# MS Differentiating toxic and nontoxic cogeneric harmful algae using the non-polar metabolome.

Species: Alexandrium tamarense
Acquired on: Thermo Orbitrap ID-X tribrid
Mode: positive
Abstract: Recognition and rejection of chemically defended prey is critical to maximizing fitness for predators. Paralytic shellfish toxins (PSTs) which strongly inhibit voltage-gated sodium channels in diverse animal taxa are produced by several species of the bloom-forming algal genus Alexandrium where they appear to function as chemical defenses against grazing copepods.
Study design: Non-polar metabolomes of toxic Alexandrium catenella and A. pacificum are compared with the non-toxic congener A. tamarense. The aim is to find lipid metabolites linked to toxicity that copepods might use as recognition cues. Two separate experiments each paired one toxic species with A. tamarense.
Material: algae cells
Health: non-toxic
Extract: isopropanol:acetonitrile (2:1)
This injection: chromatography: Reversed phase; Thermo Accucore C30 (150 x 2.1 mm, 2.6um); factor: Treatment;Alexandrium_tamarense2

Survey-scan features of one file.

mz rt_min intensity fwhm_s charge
600.520 4.31 6.6e5 5 -
702.567 4.31 6.4e5 18 -
478.389 4.32 1.0e6 7 -
1352.041 4.32 9.7e5 4 1
946.677 4.32 6.1e5 3 1
651.567 4.33 1.9e6 6 1
602.514 4.33 1.1e6 4 1
694.505 4.33 7.8e5 4 -
436.342 4.33 7.8e5 6 1
275.201 4.33 6.7e5 4 -
1397.987 4.35 7.5e5 3 1
588.466 4.36 1.4e6 5 1
804.577 4.36 7.0e5 4 1
828.635 4.36 3.1e6 4 1
534.452 4.36 1.6e6 11 1
562.483 4.36 1.5e6 3 1
718.541 4.36 1.2e6 5 1
778.619 4.36 7.2e5 5 1
677.583 4.37 1.2e6 5 1
1402.057 4.37 1.1e6 3 1
720.599 4.37 6.2e5 4 1
257.190 4.37 6.1e5 10 -
706.541 4.38 5.2e6 5 1
757.551 4.38 5.0e6 5 1
1448.003 4.38 3.7e6 5 1
751.470 4.38 1.9e6 8 1
708.520 4.38 1.6e6 4 1
695.503 4.39 3.6e6 4 1
762.573 4.39 9.5e5 6 1
800.619 4.39 9.3e5 4 -
756.556 4.39 7.9e5 5 -
894.682 4.40 4.4e6 4 1
1443.048 4.40 3.3e6 3 1
814.635 4.40 1.3e6 4 1
814.619 4.40 1.3e6 2 -
828.577 4.40 1.2e6 4 1
579.510 4.40 1.1e6 4 -
642.509 4.40 1.0e6 4 -
774.547 4.40 6.7e5 4 -
935.553 4.40 6.6e5 5 -
509.504 4.40 6.5e5 3 -
724.960 4.40 6.3e5 6 -
736.188 4.40 6.1e5 5 -
674.536 4.41 2.0e6 6 1
715.566 4.41 1.2e6 5 1
1327.010 4.41 9.4e5 4 -
311.237 4.41 9.3e5 4 -
745.558 4.41 6.6e5 7 -
1297.956 4.42 2.7e6 6 1
1303.021 4.42 2.2e6 4 1
614.481 4.42 2.1e6 4 1
173.449 4.42 1.4e6 4 -
592.650 4.42 1.1e6 3 -
965.600 4.42 9.8e5 3 -
698.539 4.42 6.3e5 4 -
540.535 4.42 6.2e5 7 -
1016.755 4.43 2.0e6 4 1
677.619 4.43 1.4e6 3 -
594.509 4.43 1.1e6 5 1
563.467 4.44 3.7e6 5 1
545.456 4.44 3.3e6 4 1
761.677 4.44 1.9e6 5 1
1002.739 4.44 1.9e6 5 1
335.258 4.44 1.0e6 6 -
635.572 4.44 9.6e5 5 -
664.587 4.44 6.6e5 6 -
605.525 4.45 2.0e6 10 -
608.525 4.45 2.0e6 4 1
1325.003 4.45 1.9e6 6 1
960.693 4.45 1.0e6 4 1
569.435 4.45 9.7e5 4 1
1072.699 4.46 1.5e6 5 1
766.560 4.47 5.0e6 6 1
1147.909 4.47 4.2e6 4 1
733.645 4.47 1.8e6 4 1
1174.956 4.47 1.8e6 4 1
606.529 4.47 1.5e6 5 1
1180.021 4.47 1.5e6 3 1
679.491 4.47 9.3e5 7 -
577.519 4.47 8.8e5 8 1
627.507 4.47 6.7e5 4 -
289.216 4.47 2.7e6 6 1
771.573 4.47 1.5e6 4 1
603.535 4.47 1.2e6 4 1
626.536 4.47 1.1e6 4 1
775.549 4.47 1.1e6 4 -
604.530 4.47 1.1e6 3 1
1171.909 4.47 1.0e6 3 1
1098.715 4.47 9.9e5 6 1
679.562 4.47 8.0e5 3 1
632.525 4.47 6.6e5 3 1
632.504 4.47 6.6e5 3 -
601.423 4.47 6.3e5 4 -
825.549 4.48 4.1e6 3 1
801.607 4.48 3.0e6 4 1
797.531 4.48 9.8e5 4 1
684.556 4.48 9.4e5 3 -
898.619 4.48 9.1e5 4 1
1202.004 4.48 8.0e5 3 1
606.509 4.49 2.2e6 3 1
846.609 4.49 2.2e6 4 1
685.480 4.49 1.1e6 3 1
851.564 4.49 9.7e5 3 1
611.465 4.49 7.5e5 3 -
639.498 4.49 6.9e5 4 1
694.541 4.50 1.7e6 4 1
1197.924 4.50 1.2e6 4 1
896.640 4.50 9.7e5 5 1
662.536 4.50 9.7e5 3 1
597.449 4.50 8.8e5 2 1
1273.955 4.50 7.6e5 3 1
542.514 4.50 7.3e5 4 -
668.525 4.51 2.6e6 5 1
592.494 4.51 1.8e6 4 1
1224.972 4.51 1.5e6 3 1
828.578 4.51 1.3e6 3 -
922.677 4.51 9.8e5 3 1
588.471 4.51 6.4e5 2 -
1221.924 4.52 3.7e6 3 1
651.438 4.52 2.2e6 7 1
640.530 4.52 1.9e6 6 1
369.352 4.52 1.2e6 6 -
687.496 4.52 8.8e5 4 1
569.456 4.53 1.3e6 5 -
313.274 4.53 1.3e6 4 -
725.518 4.53 8.0e5 5 1
173.448 4.54 1.1e6 8 -
1463.092 4.54 8.6e5 3 1
780.578 4.54 8.4e5 5 1
850.617 4.55 3.4e6 5 1
750.586 4.55 2.8e6 5 1
1363.060 4.55 1.4e6 3 1
720.562 4.56 4.6e6 4 1
311.237 4.56 1.7e6 4 1
173.449 4.56 1.1e6 4 -
714.603 4.56 6.3e5 7 -
676.572 4.56 6.2e5 3 -
596.475 4.57 2.6e6 6 1
1242.984 4.57 1.4e6 4 -
587.467 4.57 1.2e6 6 -
632.544 4.57 1.1e6 6 1
1073.308 4.57 7.8e5 3 1
848.588 4.57 7.6e5 3 -
1243.988 4.58 1.7e6 4 1
972.692 4.58 1.2e6 4 1
756.598 4.59 1.4e6 4 1
339.289 4.59 1.1e6 4 1
424.451 4.59 9.4e5 4 1
618.509 4.59 9.4e5 6 -
774.609 4.61 9.2e5 4 1
706.541 4.62 1.0e6 5 1
754.619 4.63 5.2e6 5 1
1129.685 4.63 3.5e6 5 1
661.480 4.63 2.2e6 8 1
830.593 4.63 1.2e6 5 1
780.635 4.63 9.6e5 7 1
684.556 4.64 1.5e6 5 1
900.671 4.65 6.1e5 4 1
806.614 4.66 2.7e6 4 1
784.588 4.66 1.1e6 4 1
762.624 4.66 7.6e5 4 1
797.589 4.66 6.9e5 4 1
811.569 4.66 6.6e5 5 1
492.405 4.66 6.4e5 14 -
715.530 4.66 6.1e5 5 1
478.389 4.67 1.4e6 12 1
761.512 4.67 9.3e5 4 -
759.567 4.67 8.7e5 5 1
637.480 4.68 1.5e6 6 1
1028.755 4.68 1.4e6 6 1
934.677 4.68 1.3e6 4 1
1004.755 4.68 1.1e6 4 1
986.708 4.68 9.5e5 7 1
704.523 4.68 6.5e5 6 1
1019.774 4.68 6.5e5 3 1
1018.771 4.68 6.1e5 4 -
962.708 4.68 6.1e5 4 1
958.677 4.70 2.3e6 6 1
550.629 4.70 2.3e6 4 1
1042.771 4.70 9.1e5 7 -
691.635 4.70 6.8e5 4 1
649.588 4.70 6.5e5 4 1
626.512 4.71 2.7e6 4 1
530.478 4.72 1.8e6 3 1
749.677 4.72 1.6e6 7 1
949.605 4.72 1.4e6 4 1
707.703 4.72 1.2e6 8 1
1138.956 4.72 8.6e5 3 1
392.288 4.72 8.1e5 11 -
495.441 4.72 7.5e5 3 1
1043.774 4.72 7.1e5 7 1
602.481 4.74 1.0e6 5 1
780.575 4.75 2.6e6 6 1
542.589 4.75 7.3e5 2 -
987.904 4.75 7.2e5 3 1
775.693 4.76 1.6e6 6 1
1123.909 4.76 1.2e6 4 1
475.460 4.76 1.1e6 5 1
498.536 4.78 2.1e6 4 1
526.567 4.78 1.0e6 5 1
